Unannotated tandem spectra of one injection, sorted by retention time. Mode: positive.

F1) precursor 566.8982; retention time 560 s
m/z, int
123.122, 19
145.095, 17
158.965, 72
159.974, 21
201.131, 18
226.950, 100
227.954, 20
228.958, 16
240.967, 19
246.135, 19
250.167, 17
265.099, 19
297.201, 16
301.926, 15
322.863, 17
334.193, 15
335.223, 13
362.862, 16
367.860, 14
368.823, 21
370.296, 17
382.313, 16
394.305, 14
405.280, 16
459.403, 15
475.430, 17
505.364, 14
547.408, 14

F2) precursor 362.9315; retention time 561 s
m/z, int
104.988, 69
135.107, 100
158.967, 76
163.076, 82
179.147, 61
191.171, 100
226.955, 61
230.066, 63
231.063, 43
232.066, 57
263.140, 88
275.194, 58
307.232, 46
350.178, 60
352.061, 51
361.164, 28

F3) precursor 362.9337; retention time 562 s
m/z, int
90.976, 29
97.068, 36
105.068, 26
109.096, 27
121.109, 29
124.081, 25
135.082, 28
158.964, 100
160.965, 23
179.147, 24
205.163, 29
211.057, 23
226.946, 43
232.087, 28
250.871, 19
257.154, 26
275.188, 18
289.266, 24
294.935, 19
295.119, 29
305.218, 24
331.265, 26
333.242, 27
361.194, 29
361.240, 23
361.272, 41

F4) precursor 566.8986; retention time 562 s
m/z, int
145.094, 15
147.115, 17
150.138, 12
158.967, 43
187.151, 15
197.975, 17
225.068, 14
226.880, 18
226.954, 100
227.054, 11
237.190, 21
243.947, 19
262.982, 11
277.199, 13
294.939, 11
296.914, 17
346.801, 12
355.134, 11
361.152, 16
371.160, 11
391.353, 14
395.249, 15
398.122, 11
425.820, 15
437.226, 12
461.157, 19
496.419, 12
564.610, 14

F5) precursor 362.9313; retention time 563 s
m/z, int
90.977, 56
109.102, 64
147.114, 37
149.022, 41
149.129, 46
158.964, 95
167.141, 44
177.130, 83
177.167, 47
178.133, 36
179.146, 41
205.165, 36
220.105, 40
226.953, 74
232.053, 35
240.048, 36
247.202, 60
275.194, 36
294.941, 38
304.158, 43
307.223, 83
319.227, 40
331.251, 40
334.250, 40
344.237, 35
347.141, 37
361.202, 46
361.244, 100

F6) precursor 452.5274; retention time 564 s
m/z, int
123.941, 72
181.082, 84
184.892, 56
225.109, 80
242.286, 54
249.102, 100
251.015, 72
263.166, 66
277.175, 72
306.123, 34
333.198, 66
351.284, 36
363.147, 85
371.159, 64
378.413, 70
392.250, 82
395.228, 79
450.254, 59
450.516, 51

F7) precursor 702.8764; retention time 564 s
m/z, int
123.041, 12
200.962, 18
226.953, 100
227.138, 14
227.942, 17
253.902, 13
272.204, 12
294.942, 28
336.906, 14
339.281, 15
360.233, 15
362.988, 20
387.777, 14
393.288, 12
409.261, 22
415.825, 18
420.905, 15
421.314, 13
425.877, 18
430.923, 13
431.906, 13
443.334, 12
468.893, 16
490.427, 23
504.417, 15
557.419, 14
610.165, 15
644.304, 14

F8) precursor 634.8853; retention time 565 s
m/z, int
90.978, 15
115.040, 13
158.960, 42
159.966, 13
200.949, 19
226.953, 100
227.957, 14
265.959, 15
274.105, 16
277.171, 14
277.211, 18
287.963, 21
294.933, 31
294.968, 12
296.169, 14
306.133, 12
312.081, 19
331.094, 16
331.151, 16
367.098, 13
380.180, 17
391.324, 12
430.852, 12
431.302, 16
488.806, 16
526.483, 11
592.595, 12
633.172, 12

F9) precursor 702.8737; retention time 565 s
m/z, int
135.049, 18
158.965, 48
160.970, 17
195.140, 16
216.916, 27
226.953, 100
227.960, 17
228.950, 15
259.911, 18
282.899, 20
294.936, 29
295.954, 17
326.874, 21
351.142, 18
361.204, 22
361.250, 19
362.924, 35
363.871, 22
369.209, 20
413.275, 19
430.914, 30
447.235, 19
567.799, 19
636.913, 19
638.235, 17
643.560, 18
644.509, 16
682.622, 16

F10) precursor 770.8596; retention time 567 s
m/z, int
140.961, 16
158.966, 29
184.072, 14
204.032, 13
226.953, 100
227.953, 14
294.937, 47
294.982, 18
297.080, 19
300.231, 13
362.924, 44
393.321, 22
409.163, 13
416.868, 15
416.920, 15
430.186, 13
430.912, 19
488.348, 13
498.924, 14
522.967, 20
595.237, 12
601.864, 16
627.505, 12
692.865, 15
709.497, 13
713.638, 13
728.376, 12
740.949, 12

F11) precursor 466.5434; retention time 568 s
m/z, int
107.965, 75
128.958, 83
140.957, 79
158.963, 86
175.956, 94
192.983, 67
221.116, 62
222.118, 51
226.946, 57
240.912, 86
242.280, 100
247.027, 83
250.199, 95
255.042, 81
258.019, 56
270.322, 79
294.313, 70
297.335, 41
325.339, 75
329.246, 67
340.345, 46
357.172, 54
401.304, 70
405.280, 83
433.222, 54
464.283, 62

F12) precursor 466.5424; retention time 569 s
m/z, int
150.067, 7
158.962, 8
181.085, 4
190.089, 7
214.252, 4
233.915, 5
242.294, 8
247.130, 7
263.056, 8
277.139, 7
316.269, 5
318.957, 6
329.232, 5
338.922, 4
339.146, 5
342.195, 9
345.135, 7
355.167, 6
363.262, 7
389.222, 11
406.187, 9
409.310, 7
423.306, 7
428.255, 9
429.277, 8
464.324, 6
464.538, 8
466.536, 100

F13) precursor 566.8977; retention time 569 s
m/z, int
158.965, 34
159.969, 9
160.970, 11
184.078, 13
191.064, 16
226.953, 100
227.958, 14
228.959, 14
253.069, 18
276.910, 16
280.195, 10
294.877, 12
294.936, 18
294.966, 14
313.275, 10
326.163, 14
345.091, 12
353.107, 14
365.157, 16
369.903, 12
377.165, 16
393.280, 14
429.305, 10
460.109, 10
477.378, 12
548.580, 13
564.609, 13
565.352, 15

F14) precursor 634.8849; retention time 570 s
m/z, int
138.066, 11
158.960, 20
192.920, 14
211.039, 12
211.100, 19
218.920, 11
226.952, 100
226.985, 19
227.958, 15
229.963, 12
230.954, 19
235.122, 14
259.935, 11
262.917, 12
265.972, 14
277.178, 13
280.972, 13
294.939, 30
300.871, 12
303.115, 14
303.902, 16
362.920, 11
362.947, 19
410.837, 12
417.187, 12
592.980, 11
616.470, 15
632.438, 12

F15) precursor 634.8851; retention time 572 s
m/z, int
90.976, 19
158.965, 33
160.962, 11
191.110, 15
200.956, 13
226.951, 100
226.996, 13
227.951, 18
229.748, 16
281.094, 11
294.932, 15
311.223, 13
320.322, 16
362.924, 14
363.078, 12
378.908, 13
417.278, 14
462.792, 15
473.189, 16
559.336, 12
566.807, 12
568.030, 12
569.293, 17
573.541, 14
616.062, 12
632.478, 13
632.525, 16
633.126, 16

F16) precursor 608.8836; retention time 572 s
m/z, int
123.116, 16
150.100, 10
197.977, 9
200.953, 100
201.953, 9
213.119, 12
221.116, 12
229.163, 10
245.078, 9
249.151, 10
250.173, 11
252.879, 12
268.946, 10
269.857, 13
270.970, 9
336.926, 9
337.164, 10
339.808, 9
341.137, 9
358.964, 11
405.191, 8
406.888, 9
411.211, 9
434.129, 10
474.298, 12
475.304, 8
497.228, 12
575.879, 11

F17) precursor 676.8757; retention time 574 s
m/z, int
123.117, 15
135.006, 16
149.019, 16
158.965, 32
200.953, 100
226.952, 30
235.981, 15
253.913, 15
269.879, 16
303.195, 13
309.199, 15
317.903, 15
336.895, 14
336.925, 95
349.155, 19
350.085, 14
365.142, 16
373.221, 14
390.845, 15
400.233, 17
404.912, 14
408.911, 16
442.886, 16
473.212, 20
558.388, 16
619.367, 15
619.883, 14
656.520, 14

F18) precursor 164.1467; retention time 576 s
m/z, int
91.105, 11
93.072, 9
94.069, 9
102.041, 12
106.065, 16
107.074, 10
109.028, 8
117.066, 8
119.071, 10
120.080, 48
121.087, 29
122.088, 8
132.079, 8
134.096, 100
135.105, 96
135.831, 5
136.107, 30
137.110, 9
138.941, 6
146.096, 11
147.108, 10
148.111, 34
149.119, 45
149.978, 8
150.124, 9
150.151, 5
162.130, 10
164.144, 39

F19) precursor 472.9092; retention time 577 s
m/z, int
125.097, 17
129.995, 16
132.984, 16
158.963, 16
184.885, 13
185.891, 12
191.913, 19
192.095, 16
200.057, 14
200.955, 29
252.877, 24
261.124, 14
270.315, 16
271.146, 20
316.114, 15
317.251, 12
337.182, 16
363.316, 13
372.131, 18
437.864, 18
439.243, 12
466.528, 100
467.538, 48
468.530, 27
468.540, 14
469.539, 17
471.323, 23
471.368, 12

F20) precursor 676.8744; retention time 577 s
m/z, int
124.025, 15
200.952, 100
206.895, 11
212.994, 13
216.930, 11
226.951, 14
252.868, 10
268.949, 10
292.930, 10
294.953, 11
309.196, 10
310.303, 11
336.925, 39
349.193, 12
393.283, 12
404.912, 12
405.860, 12
413.262, 9
435.011, 9
466.525, 12
469.847, 9
490.857, 11
495.754, 11
517.238, 11
549.019, 17
673.545, 9
674.468, 9
674.566, 11

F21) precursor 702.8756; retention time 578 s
m/z, int
135.119, 10
155.068, 10
158.966, 11
216.919, 10
226.953, 100
227.960, 16
272.079, 10
286.903, 11
288.946, 14
294.866, 10
297.023, 15
298.923, 12
318.871, 13
353.922, 14
362.926, 12
397.208, 15
411.865, 12
430.911, 12
434.370, 11
466.540, 11
497.166, 11
545.483, 11
616.458, 15
643.470, 14
664.427, 11
673.419, 15
674.545, 14
699.478, 15

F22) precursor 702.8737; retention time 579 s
m/z, int
109.100, 11
139.040, 15
158.963, 21
175.956, 17
213.170, 12
226.953, 100
259.136, 11
262.950, 11
294.940, 37
295.942, 11
306.935, 11
326.900, 14
331.189, 15
359.225, 11
362.871, 15
362.928, 51
363.857, 13
411.883, 13
415.242, 15
420.894, 11
430.914, 18
435.247, 11
437.246, 12
453.792, 12
554.909, 11
564.278, 13
595.031, 14
655.497, 11

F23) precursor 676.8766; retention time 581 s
m/z, int
132.983, 14
135.001, 14
200.954, 100
226.951, 16
235.125, 16
260.155, 16
265.962, 13
268.937, 29
280.888, 13
282.882, 15
297.328, 15
305.186, 15
336.928, 30
337.249, 14
363.200, 14
393.289, 17
395.302, 15
400.965, 14
404.916, 18
434.885, 15
466.538, 17
474.910, 14
475.292, 14
475.340, 14
518.803, 18
581.807, 16
606.375, 17
674.540, 21

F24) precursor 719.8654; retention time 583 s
m/z, int
137.134, 23
158.963, 28
174.962, 16
226.950, 100
242.925, 14
243.950, 15
268.963, 15
294.863, 13
306.945, 13
311.928, 18
336.925, 15
353.257, 14
362.946, 24
380.831, 22
393.307, 14
398.872, 14
442.288, 15
443.938, 17
446.096, 14
446.823, 15
455.859, 16
467.541, 14
492.868, 16
586.445, 22
602.364, 18
650.406, 15
692.454, 16
704.399, 16

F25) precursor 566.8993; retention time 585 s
m/z, int
156.096, 20
158.964, 67
159.961, 11
181.076, 11
197.118, 10
226.952, 100
227.959, 9
247.082, 12
258.824, 14
293.128, 11
294.866, 10
294.943, 16
295.950, 10
298.908, 7
312.323, 10
344.826, 11
349.227, 11
362.923, 9
371.169, 7
397.227, 11
411.210, 11
413.898, 11
456.316, 11
478.228, 9
478.285, 9
506.308, 9
518.797, 11
565.353, 18

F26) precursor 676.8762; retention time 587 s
m/z, int
138.070, 14
158.956, 14
200.952, 100
226.956, 24
232.914, 12
252.157, 14
265.961, 20
268.940, 26
268.965, 15
294.947, 16
310.928, 12
320.858, 13
336.923, 43
337.941, 12
338.961, 16
339.129, 13
363.278, 14
413.190, 12
421.222, 13
426.771, 18
446.901, 13
472.907, 13
477.345, 12
554.475, 16
572.478, 15
602.806, 17
673.527, 14
674.404, 13

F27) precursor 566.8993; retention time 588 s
m/z, int
129.981, 16
149.017, 15
158.964, 77
159.964, 14
167.066, 13
175.038, 12
226.950, 100
227.953, 14
228.958, 18
233.115, 10
237.176, 11
262.939, 14
263.200, 17
294.941, 11
308.117, 12
320.864, 12
367.288, 11
368.872, 14
383.131, 12
393.144, 18
439.853, 12
449.261, 13
451.233, 11
461.376, 14
479.287, 12
497.387, 12
525.149, 16
534.858, 16

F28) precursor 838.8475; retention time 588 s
m/z, int
158.959, 54
200.952, 29
226.951, 64
230.980, 15
265.962, 15
281.171, 16
294.940, 37
295.936, 15
303.908, 18
327.161, 16
362.930, 100
364.926, 34
430.914, 61
437.182, 15
464.922, 16
497.396, 19
498.893, 28
511.291, 18
566.893, 32
567.931, 17
570.965, 19
573.174, 16
642.853, 15
696.842, 16
706.764, 21
774.521, 17
823.048, 14
835.576, 16

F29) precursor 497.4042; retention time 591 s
m/z, int
115.079, 13
158.965, 100
159.971, 18
178.987, 13
193.083, 10
226.953, 66
237.110, 15
265.114, 17
274.802, 15
281.299, 15
294.136, 10
294.937, 26
351.192, 12
363.114, 10
363.251, 12
371.164, 16
381.802, 10
403.249, 11
437.239, 10
455.297, 14
456.314, 28
490.601, 12
494.570, 14
494.974, 11
495.218, 14
495.249, 11
495.562, 14
495.820, 15

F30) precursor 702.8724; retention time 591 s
m/z, int
142.966, 10
153.053, 10
158.964, 12
175.949, 10
193.089, 10
215.063, 12
216.917, 11
226.954, 100
228.954, 10
243.946, 12
276.202, 10
280.902, 11
293.123, 11
294.942, 64
298.920, 10
333.282, 11
362.927, 10
392.216, 11
393.300, 11
407.284, 10
430.833, 10
430.916, 11
431.002, 10
431.924, 14
432.872, 10
455.087, 14
623.383, 11
660.700, 11

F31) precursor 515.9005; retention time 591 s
m/z, int
107.966, 16
135.003, 14
158.966, 97
181.086, 14
224.882, 12
226.836, 11
226.952, 100
227.964, 18
242.925, 17
243.947, 26
244.986, 14
252.880, 12
293.141, 19
294.939, 14
296.884, 19
329.124, 11
340.900, 14
357.779, 12
362.921, 15
380.811, 15
381.304, 14
381.814, 14
382.296, 16
430.841, 13
440.219, 22
449.323, 15
453.288, 18
457.352, 21

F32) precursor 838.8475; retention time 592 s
m/z, int
158.965, 15
226.955, 44
235.079, 19
239.959, 14
294.944, 32
295.941, 14
362.926, 31
364.934, 18
376.886, 17
383.896, 17
393.294, 44
411.180, 14
430.917, 100
433.269, 16
440.949, 16
447.295, 13
467.533, 14
468.557, 13
485.890, 13
489.908, 14
498.900, 13
499.398, 13
508.799, 14
586.180, 19
591.425, 17
596.965, 16
775.546, 15
823.508, 18

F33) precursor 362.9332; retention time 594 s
m/z, int
103.879, 13
123.039, 10
150.999, 8
158.965, 100
159.961, 9
179.146, 10
182.109, 9
193.077, 8
222.910, 12
226.954, 36
227.101, 9
230.068, 17
235.121, 9
247.167, 10
249.152, 10
251.125, 8
275.163, 12
294.935, 9
305.217, 8
307.115, 8
317.167, 8
317.203, 9
323.128, 11
360.281, 8
361.167, 9
361.242, 21
361.271, 12
361.319, 12

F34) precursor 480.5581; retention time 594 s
m/z, int
123.043, 50
162.945, 54
174.126, 55
190.922, 52
192.916, 55
200.951, 48
210.080, 41
214.126, 37
214.251, 41
228.263, 61
229.272, 43
242.289, 39
260.155, 45
303.048, 39
337.117, 43
343.225, 61
369.224, 38
393.287, 67
408.186, 46
413.256, 47
413.296, 55
419.314, 36
441.307, 100
442.299, 32
448.271, 47
461.253, 51
478.534, 40
478.904, 64

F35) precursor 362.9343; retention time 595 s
m/z, int
90.975, 30
124.083, 46
148.108, 57
158.965, 100
177.098, 40
180.149, 49
226.947, 42
230.059, 49
233.084, 42
242.059, 58
265.102, 37
276.121, 35
295.117, 35
327.129, 22
360.852, 27
361.230, 28

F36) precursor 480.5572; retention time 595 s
m/z, int
114.054, 85
129.983, 100
158.966, 95
179.108, 64
217.937, 61
218.923, 76
226.035, 61
237.106, 62
256.094, 98
256.317, 88
258.274, 70
262.910, 91
282.096, 62
305.099, 71
323.178, 88
337.157, 77
343.122, 61
349.038, 71
352.822, 85
366.149, 86
378.858, 71
391.202, 79
420.317, 68
433.313, 65
442.299, 65
477.315, 61
477.577, 64
478.525, 67

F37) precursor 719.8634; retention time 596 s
m/z, int
158.963, 22
209.083, 13
225.102, 16
226.953, 100
239.127, 14
242.932, 15
243.940, 31
249.114, 14
284.887, 14
310.932, 14
311.935, 16
312.999, 14
320.871, 16
326.956, 18
351.138, 14
362.924, 20
378.911, 14
379.915, 17
416.860, 16
430.907, 16
436.155, 14
451.191, 17
466.535, 16
520.263, 14
530.871, 15
533.455, 15
577.495, 15
717.466, 14

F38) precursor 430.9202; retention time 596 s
m/z, int
90.973, 11
117.068, 12
158.964, 100
159.966, 12
207.139, 7
213.108, 8
226.951, 35
233.075, 11
294.947, 9
311.298, 8
317.128, 8
327.230, 6
372.194, 9
428.310, 10
429.322, 10

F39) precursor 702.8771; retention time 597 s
m/z, int
137.083, 10
153.050, 8
158.966, 14
226.952, 100
227.966, 8
249.154, 10
265.968, 9
267.086, 7
270.983, 7
294.938, 25
295.947, 7
309.169, 8
317.241, 9
362.922, 22
366.865, 8
378.924, 7
382.757, 7
389.208, 8
420.892, 9
430.919, 9
431.930, 7
489.439, 7
544.377, 7
573.751, 7
589.730, 8
592.822, 11
598.807, 7
643.539, 9

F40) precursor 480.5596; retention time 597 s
m/z, int
107.965, 60
151.148, 64
161.018, 34
174.959, 51
208.956, 70
226.954, 40
232.902, 64
253.882, 51
307.241, 74
312.087, 55
315.146, 59
317.061, 71
322.910, 45
326.223, 52
333.120, 38
343.129, 88
343.262, 26
347.148, 48
347.177, 44
351.168, 71
405.232, 45
413.271, 37
414.340, 59
441.353, 41
465.772, 69
465.820, 63
478.477, 52
478.533, 100

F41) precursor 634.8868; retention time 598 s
m/z, int
90.974, 12
148.047, 8
158.964, 50
164.917, 9
193.118, 8
200.945, 8
216.945, 9
226.952, 100
228.958, 12
229.042, 9
263.258, 9
294.938, 12
322.863, 10
323.296, 12
350.854, 8
361.244, 11
362.854, 9
362.928, 20
367.173, 9
379.070, 11
383.886, 10
419.321, 10
420.892, 9
421.913, 8
469.270, 9
478.859, 11
559.510, 9
570.314, 10

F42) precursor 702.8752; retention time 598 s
m/z, int
150.127, 8
158.967, 14
207.065, 9
219.978, 9
226.953, 100
227.953, 8
270.986, 7
294.941, 27
295.939, 8
316.203, 9
337.277, 8
362.924, 25
393.144, 9
413.077, 8
417.266, 10
420.079, 8
430.904, 17
441.315, 14
481.559, 9
507.307, 8
531.416, 8
550.817, 8
572.702, 10
583.559, 10
641.541, 11
650.799, 10
683.541, 7
699.592, 9

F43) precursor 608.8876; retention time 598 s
m/z, int
135.003, 13
158.968, 11
181.082, 14
184.972, 11
200.952, 100
201.958, 14
226.949, 24
231.056, 13
239.089, 12
270.976, 16
271.163, 11
315.899, 12
320.867, 10
336.928, 23
337.193, 10
339.925, 12
349.231, 12
362.858, 12
393.306, 14
403.910, 10
485.344, 10
507.262, 13
541.904, 12
570.418, 17
573.345, 15
605.433, 11
606.525, 12
606.913, 14

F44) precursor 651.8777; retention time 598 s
m/z, int
158.961, 15
200.950, 17
226.952, 100
242.855, 12
243.939, 48
249.107, 13
249.189, 12
252.880, 15
275.021, 16
294.937, 12
303.124, 14
307.156, 13
310.927, 12
336.930, 13
359.216, 12
362.934, 13
372.862, 13
378.896, 14
380.925, 12
381.294, 14
381.807, 13
398.366, 15
410.303, 15
412.838, 15
413.251, 11
495.303, 16
515.742, 14
516.886, 15

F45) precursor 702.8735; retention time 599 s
m/z, int
158.963, 16
200.957, 10
226.951, 100
226.999, 10
237.111, 9
242.923, 8
245.112, 10
252.868, 9
264.268, 17
265.273, 9
294.939, 12
311.946, 9
335.182, 12
336.930, 8
362.921, 29
362.997, 9
363.923, 8
381.286, 10
385.240, 9
392.323, 8
430.825, 8
430.918, 9
489.905, 8
499.234, 10
519.413, 9
542.802, 8
556.947, 8
629.509, 8

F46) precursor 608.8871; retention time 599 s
m/z, int
129.984, 8
176.973, 9
200.952, 100
203.001, 10
219.108, 8
226.954, 17
242.936, 10
249.154, 12
265.958, 10
270.975, 11
302.884, 12
320.863, 9
328.873, 10
334.123, 8
335.179, 9
336.927, 12
337.846, 10
387.376, 10
404.938, 11
419.166, 10
445.186, 9
455.308, 9
467.396, 8
525.477, 9
539.289, 8
576.393, 11
606.412, 12
607.294, 18

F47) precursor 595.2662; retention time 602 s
m/z, int
158.964, 9
197.972, 9
209.155, 10
226.954, 12
242.840, 10
247.202, 10
252.880, 22
255.000, 12
279.159, 10
284.824, 9
286.981, 10
321.866, 11
323.153, 10
325.059, 10
336.929, 9
337.158, 10
346.166, 9
365.243, 12
381.178, 10
392.317, 11
393.289, 14
394.160, 12
398.275, 10
401.296, 10
439.299, 9
470.337, 11
523.200, 9
595.259, 100

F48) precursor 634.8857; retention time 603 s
m/z, int
158.964, 50
200.957, 12
226.953, 100
227.954, 19
249.162, 12
276.933, 11
285.117, 11
292.922, 10
294.940, 12
296.979, 10
303.160, 10
308.181, 11
349.173, 10
354.905, 13
361.315, 10
362.855, 12
371.148, 10
382.365, 15
397.439, 11
419.336, 12
429.879, 15
430.916, 11
437.871, 12
518.465, 9
545.494, 12
547.406, 10
594.779, 9
631.533, 10

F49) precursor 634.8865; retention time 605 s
m/z, int
158.964, 45
204.200, 10
209.092, 9
221.121, 9
225.972, 7
226.953, 100
227.956, 12
231.093, 9
241.045, 7
243.946, 7
294.938, 27
295.930, 9
299.019, 7
321.885, 7
336.921, 7
349.199, 8
364.936, 7
380.852, 8
397.296, 7
431.906, 7
432.837, 7
443.326, 7
501.307, 6
537.491, 7
559.823, 9
565.507, 8
573.538, 7
632.462, 7

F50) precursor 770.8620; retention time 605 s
m/z, int
133.985, 11
150.127, 13
159.967, 15
200.951, 14
216.921, 13
226.952, 100
294.943, 11
295.872, 14
326.896, 10
332.816, 11
362.929, 25
369.895, 13
393.895, 13
416.881, 11
429.111, 11
430.915, 34
432.912, 10
437.883, 12
456.840, 11
522.859, 11
540.924, 14
545.870, 10
617.833, 11
670.422, 11
693.696, 11
742.410, 12
768.484, 18
769.350, 17

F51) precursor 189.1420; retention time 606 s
m/z, int
92.052, 16
117.075, 11
120.083, 17
132.087, 18
132.928, 13
134.097, 100
135.099, 28
146.085, 11
147.102, 13
148.096, 13
149.120, 69
150.123, 15
157.078, 16
159.109, 18
160.090, 13
160.113, 9
161.081, 16
162.161, 5
174.126, 7
186.041, 10
187.098, 15
189.140, 12

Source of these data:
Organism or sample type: Acropora yongei
MS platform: maXis
Extract: 70% methanol
Material: coral tissue extract
Method: C18 UPLC, positive ESI, maXis Q-TOF
Dataset: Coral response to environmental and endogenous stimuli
